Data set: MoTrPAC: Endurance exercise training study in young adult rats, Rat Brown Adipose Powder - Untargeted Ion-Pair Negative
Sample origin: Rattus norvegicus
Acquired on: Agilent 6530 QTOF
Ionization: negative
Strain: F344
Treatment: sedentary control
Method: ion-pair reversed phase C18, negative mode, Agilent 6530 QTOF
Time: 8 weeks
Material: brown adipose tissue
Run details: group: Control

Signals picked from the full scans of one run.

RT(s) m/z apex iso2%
881 1071.196 2.9e3 -
881 732.291 2.5e3 -
881 497.304 2.5e3 -
881 817.265 2.5e3 -
881 604.299 2.4e3 -
882 808.584 8.8e3 -
882 450.256 6.5e3 -
882 498.255 6.2e3 -
882 555.293 4.7e3 -
882 470.252 3.8e3 -
882 401.892 3.1e3 -
882 280.153 2.9e3 -
882 991.995 2.3e3 -
883 482.259 5.0e3 -
883 554.298 2.1e3 -
884 529.282 1.1e4 -
884 643.278 9.4e3 -
884 481.249 8.9e3 -
884 397.220 7.8e3 -
884 1038.406 5.1e3 -
884 526.307 4.6e3 -
884 1123.380 3.8e3 -
884 618.325 2.5e3 -
885 701.281 1.1e4 -
885 953.429 9.8e3 -
885 931.447 9.0e3 -
885 1044.159 8.9e3 -
885 494.289 4.6e3 -
885 730.605 3.0e3 -
885 316.916 2.4e3 -
886 701.291 1.0e4 -
886 706.275 7.2e3 -
886 579.306 6.4e3 -
886 960.200 4.0e3 -
887 522.296 8.7e3 -
887 494.331 3.0e3 -
888 765.245 6.3e3 -
888 653.247 5.3e3 -
888 401.899 5.0e3 -
888 486.876 3.9e3 -
888 571.854 3.5e3 -
888 826.786 3.4e3 -
888 741.810 3.1e3 -
888 738.279 2.4e3 -
888 253.218 2.4e3 -
888 945.482 2.3e3 -
889 557.428 5.6e3 -
889 656.833 3.2e3 -
889 1005.008 3.0e3 -
889 231.943 2.9e3 -
889 829.296 2.7e3 -
889 337.186 2.3e3 -
889 616.255 2.2e3 -
889 382.131 2.1e3 -
890 535.241 1.1e4 -
890 776.454 7.0e3 -
890 620.218 5.4e3 -
890 685.274 4.9e3 -
890 323.189 4.5e3 -
890 705.197 4.2e3 -
890 798.438 2.6e3 -
890 790.174 2.6e3 -
890 810.240 2.3e3 -
891 673.358 7.0e3 -
891 407.188 6.1e3 -
891 605.247 5.5e3 -
891 818.502 5.1e3 -
891 471.215 4.8e3 -
891 640.284 3.9e3 -
891 307.194 3.2e3 -
891 933.431 3.0e3 -
891 295.228 2.9e3 -
891 903.479 2.7e3 -
891 849.459 2.5e3 -
891 725.264 2.3e3 -
891 822.612 2.2e3 -
891 993.595 2.2e3 -
891 669.297 2.2e3 -
892 592.253 1.1e4 -
892 645.308 8.8e3 -
892 557.385 6.2e3 -
892 833.468 5.3e3 -
892 677.231 4.1e3 -
892 378.158 3.1e3 -
892 132.924 3.0e3 -
892 388.180 2.0e3 -
893 561.258 9.3e3 -
893 929.495 7.3e3 -
893 976.307 5.9e3 -
893 802.471 4.9e3 22
893 566.332 3.4e3 -
893 1019.610 3.3e3 -
893 995.611 3.1e3 -
894 751.277 9.2e3 -
894 836.254 7.9e3 -
894 594.341 5.5e3 -
894 921.231 4.9e3 -
894 1014.472 3.9e3 -
894 660.349 3.2e3 -
894 731.212 3.1e3 -
894 1099.449 2.2e3 -
895 665.095 9.9e3 -
895 225.186 8.1e3 -
895 651.376 8.0e3 -
895 750.072 6.5e3 -
895 835.050 5.8e3 -
895 594.301 5.0e3 -
895 758.335 4.4e3 -
895 843.314 4.4e3 -
895 928.290 4.1e3 -
895 568.313 4.1e3 -
895 367.217 3.7e3 -
895 920.028 3.5e3 -
895 779.213 3.3e3 -
895 467.312 3.1e3 -
895 1026.322 2.1e3 -
895 1013.269 2.1e3 -
896 850.468 7.8e3 -
896 706.282 7.5e3 -
896 892.518 7.4e3 -
896 714.298 7.3e3 -
896 694.233 5.5e3 -
896 303.233 4.3e3 -
896 435.212 4.1e3 -
896 835.514 3.6e3 -
896 544.284 3.1e3 -
896 799.276 3.0e3 -
896 791.259 2.7e3 -
896 436.253 2.7e3 -
896 872.453 2.6e3 -
896 506.348 2.4e3 -
896 852.586 2.4e3 -
897 826.469 1.0e4 17
897 811.514 6.3e3 -
897 848.453 4.5e3 -
897 1002.322 3.3e3 -
897 161.093 2.8e3 -
897 833.496 2.7e3 -
897 740.256 2.7e3 -
897 944.942 2.4e3 -
897 1010.608 2.0e3 -
898 279.233 1.1e4 -
898 860.254 9.5e3 -
898 755.211 6.9e3 -
898 1001.562 6.0e3 -
898 1128.589 5.8e3 -
898 953.495 5.2e3 -
898 840.188 4.4e3 -
898 986.608 4.2e3 -
898 482.348 3.7e3 -
898 925.166 2.7e3 -
898 485.325 2.7e3 -
898 1023.543 2.6e3 -
898 1038.472 2.4e3 -
898 1172.650 2.4e3 -
898 840.484 2.3e3 -
898 205.083 2.2e3 -
898 1025.562 2.0e3 -
899 1114.622 9.2e3 -
899 687.326 7.6e3 17
899 684.349 6.1e3 -
899 945.231 5.4e3 -
899 446.287 4.0e3 -
899 383.290 3.5e3 -
899 1030.209 3.4e3 -
899 1094.559 2.8e3 -
899 854.501 2.5e3 -
899 275.201 2.1e3 -
899 1145.679 2.0e3 -
900 557.363 1.0e4 -
900 741.244 9.0e3 -
900 653.292 8.5e3 -
900 655.422 8.3e3 -
900 543.307 6.0e3 -
900 1104.590 5.6e3 33
900 620.358 4.8e3 -
900 826.223 4.7e3 -
900 546.286 4.2e3 -
900 540.331 3.8e3 -
900 977.562 3.7e3 -
900 911.198 3.0e3 -
900 1189.565 2.4e3 -
900 463.305 2.1e3 -
901 844.516 7.3e3 -
901 1052.337 6.2e3 27
901 646.234 5.6e3 -
901 1175.600 4.8e3 -
901 731.211 3.4e3 -
901 544.293 3.4e3 -
901 953.566 3.3e3 -
901 1121.678 3.1e3 -
901 816.187 2.0e3 -
902 1097.680 8.5e3 -
902 1080.589 7.6e3 -
902 558.286 7.1e3 -
902 504.310 5.9e3 -
902 830.501 4.2e3 26
902 533.289 3.8e3 -
902 1165.569 3.5e3 -
902 564.333 3.5e3 -
902 745.329 2.5e3 -
902 353.221 2.2e3 -
902 748.303 2.2e3 -
903 921.232 1.1e4 -
903 271.229 1.0e4 -
903 557.290 5.7e3 -
903 349.206 3.9e3 -
903 519.366 2.6e3 -
903 356.206 2.3e3 -
903 554.305 2.2e3 -
903 816.485 2.2e3 -
904 251.202 9.2e3 -
904 858.533 8.7e3 17
904 496.268 8.1e3 -
904 1006.209 7.6e3 -
904 447.216 7.0e3 -
904 502.293 4.9e3 -
904 1091.187 4.2e3 19
904 943.511 3.3e3 -
904 1176.164 3.0e3 -
905 767.261 8.9e3 -
905 433.237 8.4e3 -
905 568.254 6.6e3 -
905 496.233 6.1e3 -
905 472.304 5.9e3 -
905 1116.637 4.3e3 -
905 975.500 3.7e3 -
905 653.231 3.4e3 -
905 518.215 2.3e3 -
906 852.238 4.7e3 -
906 1050.321 4.5e3 -
906 611.273 3.8e3 -
906 679.305 3.6e3 -
906 937.214 3.4e3 -
906 696.249 2.2e3 -
906 716.315 2.2e3 -
906 471.264 2.1e3 -
907 307.195 9.6e3 -
907 628.362 6.0e3 -
907 1076.653 5.9e3 24
907 567.292 5.1e3 -
907 464.279 4.6e3 -
907 390.312 2.6e3 -
907 405.261 2.3e3 -
907 564.346 2.1e3 -
908 1052.653 9.2e3 -
908 573.423 5.9e3 -
908 1137.631 5.7e3 -
908 636.352 5.1e3 -
908 1067.186 5.1e3 -
908 834.532 4.7e3 -
908 537.256 4.2e3 -
908 1161.631 3.4e3 -
908 1152.164 3.3e3 -
908 680.362 2.8e3 -
908 765.469 2.8e3 -
908 919.510 2.3e3 -
909 897.231 1.0e4 -
909 982.208 7.1e3 -
909 544.282 5.1e3 -
909 569.320 3.7e3 -
909 714.222 2.5e3 -
910 473.231 1.0e4 -
910 607.261 6.5e3 -
910 656.364 4.2e3 -
910 656.831 4.2e3 -
910 593.367 3.3e3 -
910 367.232 3.2e3 -
910 574.334 3.1e3 -
910 316.921 3.1e3 -
910 592.323 2.9e3 -
910 558.209 2.9e3 -
910 457.402 2.5e3 -
910 643.186 2.4e3 -
910 996.742 2.2e3 -
910 629.245 2.1e3 -
911 381.232 1.0e4 -
911 572.304 7.6e3 -
911 679.246 7.4e3 -
911 297.243 6.9e3 -
911 764.222 6.5e3 -
911 571.854 5.6e3 -
911 849.202 4.1e3 -
911 826.786 3.9e3 -
911 679.111 3.8e3 -
911 401.899 3.8e3 -
911 594.133 3.8e3 -
911 741.809 3.8e3 -
911 849.065 2.8e3 -
911 764.087 2.6e3 -
911 1019.155 2.4e3 -
911 934.179 2.4e3 -
911 591.293 2.1e3 -
912 438.269 6.9e3 -
912 593.304 5.3e3 -
912 911.763 2.9e3 -
912 730.312 2.3e3 -
912 419.277 2.1e3 -
913 502.294 1.1e4 -
913 716.257 8.9e3 -
913 801.233 6.9e3 -
913 549.319 5.6e3 20
913 486.876 4.4e3 -
913 971.188 4.1e3 -
913 886.212 4.0e3 -
913 205.083 3.4e3 -
913 543.326 3.3e3 -
913 587.271 3.2e3 -
913 570.325 2.7e3 -
913 1056.165 2.4e3 -
913 719.274 2.1e3 -
914 425.258 8.1e3 -
914 753.292 7.7e3 -
914 838.268 7.1e3 -
914 648.249 6.5e3 -
914 458.349 6.5e3 -
914 733.226 5.5e3 -
914 386.194 5.2e3 -
914 461.322 4.8e3 -
914 692.315 4.8e3 -
914 818.204 4.6e3 -
914 923.246 3.9e3 -
914 161.093 3.0e3 -
914 1008.224 2.9e3 -
914 623.321 2.9e3 -
914 777.291 2.9e3 -
914 862.268 2.9e3 -
914 540.351 2.5e3 -
914 399.324 2.3e3 -
914 461.364 2.2e3 -
914 398.328 2.1e3 -
915 585.303 8.4e3 -
915 924.370 7.9e3 -
915 687.383 4.9e3 -
915 469.284 4.7e3 -
915 460.283 4.6e3 -
915 792.188 4.0e3 -
915 684.408 3.1e3 -
915 375.250 3.0e3 -
916 1078.667 9.9e3 24
916 622.234 8.4e3 -
916 973.625 8.3e3 -
916 1019.650 6.4e3 -
916 707.211 5.5e3 -
916 1163.644 4.2e3 -
916 796.549 3.6e3 -
916 513.310 3.1e3 -
916 1058.603 2.8e3 -
916 1041.633 2.2e3 -
916 619.261 2.1e3 -
917 534.281 1.1e4 -
917 362.195 6.2e3 -
917 905.564 5.5e3 -
917 359.220 5.3e3 -
917 1117.565 5.2e3 -
917 143.992 4.6e3 -
917 515.274 4.4e3 -
918 540.332 8.0e3 -
918 1134.655 6.4e3 22
918 806.502 4.3e3 -
918 1131.678 4.0e3 -
918 721.326 3.6e3 -
918 530.303 3.4e3 -
918 528.474 3.1e3 -
918 527.409 2.4e3 -
918 385.272 2.3e3 -
919 477.393 6.7e3 -
919 807.509 5.7e3 -
919 804.536 4.8e3 -
919 382.296 4.2e3 -
919 820.517 3.2e3 -
919 718.351 3.2e3 -
919 724.303 3.1e3 -
919 391.209 3.1e3 -
919 494.327 2.3e3 -
919 353.217 2.2e3 -
920 409.237 1.0e4 -
920 950.388 7.5e3 -
920 394.182 3.1e3 -
920 904.569 2.1e3 -
920 982.670 2.1e3 -
921 1045.667 1.0e4 23
921 897.232 1.0e4 -
921 472.232 8.2e3 -
921 351.223 5.9e3 -
921 1004.337 5.9e3 19
921 982.208 5.9e3 -
921 484.365 5.2e3 -
921 1094.651 4.8e3 -
921 608.357 3.8e3 -
921 487.340 3.8e3 -
921 381.247 3.4e3 -
921 1067.648 3.2e3 -
921 1152.628 2.4e3 -
921 1114.650 2.4e3 -
922 572.318 7.4e3 -
922 684.298 6.9e3 -
922 401.267 3.7e3 -
922 704.300 3.4e3 -
922 569.341 2.5e3 -
